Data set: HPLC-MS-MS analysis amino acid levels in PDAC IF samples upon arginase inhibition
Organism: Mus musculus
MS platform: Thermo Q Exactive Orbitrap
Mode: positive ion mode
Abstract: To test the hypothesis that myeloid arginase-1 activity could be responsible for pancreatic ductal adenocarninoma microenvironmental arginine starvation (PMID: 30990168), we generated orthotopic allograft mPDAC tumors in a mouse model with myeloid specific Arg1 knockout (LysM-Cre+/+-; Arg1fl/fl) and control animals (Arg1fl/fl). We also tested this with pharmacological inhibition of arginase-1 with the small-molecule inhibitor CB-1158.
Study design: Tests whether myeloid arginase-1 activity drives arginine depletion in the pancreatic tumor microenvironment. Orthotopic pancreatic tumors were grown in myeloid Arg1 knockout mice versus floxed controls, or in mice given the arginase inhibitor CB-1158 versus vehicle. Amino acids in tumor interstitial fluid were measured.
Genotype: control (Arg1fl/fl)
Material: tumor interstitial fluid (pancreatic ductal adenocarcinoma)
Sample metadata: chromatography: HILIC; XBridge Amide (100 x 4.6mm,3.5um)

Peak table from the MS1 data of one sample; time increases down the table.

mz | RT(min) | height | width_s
111.0916 | 0.10 | 7.7e5 | 11
192.2309 | 0.10 | 5.1e4 | 37
139.9146 | 0.12 | 2.3e5 | 11
123.9407 | 0.12 | 8.9e4 | 14
145.1698 | 0.12 | 8.1e4 | 28
197.8731 | 0.12 | 5.2e4 | 14
252.2168 | 0.12 | 4.3e4 | 17
213.8469 | 0.12 | 4.2e4 | 11
225.0291 | 0.12 | 4.0e4 | 9
117.1134 | 0.15 | 2.3e5 | 189
83.0575 | 0.15 | 5.1e4 | 11
153.0900 | 0.17 | 3.7e5 | 191
155.0870 | 0.17 | 1.2e5 | 191
141.1385 | 0.22 | 1.5e5 | 20
74.0986 | 0.22 | 6.9e4 | 8
159.1490 | 0.22 | 2.7e4 | 26
185.1646 | 0.25 | 4.7e4 | 32
167.1542 | 0.30 | 8.9e4 | 23
139.1228 | 0.38 | 1.1e5 | 64
238.2275 | 0.38 | 4.8e4 | 22
210.1963 | 0.38 | 3.6e4 | 74
157.1334 | 0.69 | 3.0e4 | 87
116.0705 | 0.72 | 6.9e5 | 12
222.0548 | 0.74 | 7.4e5 | 212
261.1306 | 0.77 | 2.8e4 | 188
170.8542 | 1.00 | 6.9e4 | 194
184.1807 | 1.03 | 2.3e5 | 172
116.8907 | 1.05 | 5.7e4 | 194
337.1456 | 1.08 | 3.0e4 | 197
244.7867 | 1.26 | 6.3e4 | 186
116.0706 | 1.44 | 6.9e5 | 43
284.9719 | 1.44 | 4.9e4 | 188
336.6901 | 1.57 | 3.1e4 | 150
121.9695 | 1.57 | 2.8e4 | 192
234.9169 | 1.59 | 2.8e5 | 143
245.1148 | 1.59 | 7.0e4 | 189
186.8281 | 1.59 | 6.3e4 | 192
172.8514 | 1.59 | 4.5e4 | 192
80.9931 | 1.59 | 3.6e4 | 185
322.7135 | 1.59 | 3.2e4 | 150
396.6458 | 1.59 | 2.7e4 | 147
138.9382 | 1.67 | 3.9e5 | 185
218.9431 | 1.78 | 5.6e5 | 177
81.9878 | 1.78 | 1.5e5 | 197
220.9412 | 1.78 | 7.7e4 | 185
236.9151 | 1.78 | 6.3e4 | 138
277.1045 | 1.78 | 4.7e4 | 183
248.7812 | 1.78 | 3.4e4 | 185
316.9197 | 1.80 | 7.4e4 | 169
260.7607 | 1.88 | 5.0e4 | 182
320.7162 | 1.88 | 4.6e4 | 183
246.7839 | 1.90 | 7.2e4 | 185
188.8253 | 1.90 | 5.7e4 | 180
240.0653 | 1.90 | 5.4e4 | 200
137.9435 | 1.93 | 5.6e4 | 175
264.7553 | 1.93 | 3.0e4 | 178
394.6486 | 2.01 | 2.8e4 | 172
84.0639 | 2.11 | 4.4e5 | 9
83.0577 | 2.14 | 6.4e4 | 22
262.7579 | 2.21 | 6.0e4 | 178
114.8928 | 2.24 | 4.0e5 | 194
300.9459 | 2.24 | 8.4e4 | 150
202.9691 | 2.26 | 3.0e5 | 189
223.0581 | 2.29 | 6.8e4 | 205
121.9743 | 2.29 | 3.9e4 | 79
378.6746 | 2.29 | 3.1e4 | 169
96.0637 | 2.39 | 6.9e4 | 268
206.0773 | 2.39 | 5.2e4 | 209
232.9134 | 2.39 | 3.1e4 | 195
83.0515 | 2.39 | 2.7e4 | 14
83.0628 | 2.42 | 7.7e4 | 48
318.7189 | 2.57 | 3.3e4 | 182
116.0706 | 2.63 | 6.9e5 | 51
146.0187 | 3.07 | 1.6e5 | 199
286.2485 | 3.07 | 8.0e4 | 86
217.1044 | 3.07 | 3.6e4 | 197
186.9952 | 3.09 | 1.0e5 | 198
248.1696 | 3.09 | 7.3e4 | 200
229.1407 | 3.09 | 3.0e4 | 195
246.2062 | 3.25 | 1.8e5 | 22
234.1850 | 3.25 | 1.2e5 | 13
491.2913 | 3.25 | 3.2e4 | 11
262.2011 | 3.27 | 7.3e4 | 57
492.3231 | 3.33 | 7.8e4 | 11
483.6460 | 3.41 | 5.5e4 | 9
434.0312 | 3.41 | 2.7e4 | 6
389.3047 | 3.43 | 5.1e4 | 13
387.2892 | 3.43 | 4.3e4 | 12
386.2766 | 3.43 | 2.9e4 | 9
433.1536 | 3.43 | 2.9e4 | 9
471.1052 | 3.43 | 2.7e4 | 9
361.2734 | 3.45 | 1.6e5 | 16
490.3443 | 3.45 | 4.6e4 | 13
443.3052 | 3.48 | 2.9e4 | 7
420.2768 | 3.50 | 3.3e5 | 9
429.3721 | 3.50 | 2.8e5 | 13
462.3236 | 3.50 | 2.7e5 | 12
419.3151 | 3.50 | 1.1e5 | 33
444.2979 | 3.50 | 9.6e4 | 16
371.1008 | 3.50 | 8.9e4 | 16
